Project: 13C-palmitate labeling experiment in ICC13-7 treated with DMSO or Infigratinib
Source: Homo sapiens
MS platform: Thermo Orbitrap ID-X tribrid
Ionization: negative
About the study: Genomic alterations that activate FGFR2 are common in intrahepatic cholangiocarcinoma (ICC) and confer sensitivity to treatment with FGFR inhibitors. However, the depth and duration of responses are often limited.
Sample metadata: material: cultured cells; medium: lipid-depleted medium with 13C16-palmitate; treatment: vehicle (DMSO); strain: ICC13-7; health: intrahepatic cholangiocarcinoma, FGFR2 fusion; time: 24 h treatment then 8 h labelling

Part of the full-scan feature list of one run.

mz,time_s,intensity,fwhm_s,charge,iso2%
130.051,357,4.9e5,16,-,-
152.002,357,1.2e5,8,-,-
132.012,358,1.7e6,4,1,5
76.970,358,1.7e6,18,-,-
193.054,358,2.2e5,15,-,-
157.077,358,2.1e5,4,-,-
94.981,358,1.6e5,9,-,-
222.077,358,1.4e5,48,-,-
403.120,358,1.2e5,48,-,-
96.977,358,1.1e5,50,-,-
140.986,359,1.2e6,9,1,-
130.051,359,2.1e5,8,-,-
88.040,360,5.4e5,11,-,-
281.099,360,2.4e5,18,-,-
185.082,360,2.3e5,11,-,-
314.091,360,1.7e5,18,-,-
180.058,361,4.2e5,9,1,-
115.040,361,3.7e5,16,-,-
157.077,363,3.9e5,13,1,-
157.051,363,2.9e5,5,-,-
152.002,363,2.7e5,5,1,-
437.214,363,2.1e5,14,1,-
318.029,363,2.1e5,18,1,-
157.123,363,1.6e5,16,-,-
89.025,363,1.3e5,9,-,-
145.051,363,1.1e5,7,-,-
240.085,363,1.1e5,18,-,-
175.043,364,1.2e6,11,-,-
116.928,364,7.0e5,7,-,-
157.077,364,1.4e5,8,-,-
144.030,364,1.1e5,7,-,-
176.039,364,1.0e5,7,-,-
289.102,365,1.3e6,14,1,4
333.091,365,4.8e5,16,1,-
231.044,365,2.2e5,59,-,-
144.067,365,2.1e5,7,1,-
176.043,365,2.0e5,20,1,-
181.051,365,1.1e5,8,1,-
215.129,365,9.7e4,11,-,-
140.986,366,3.6e5,5,-,-
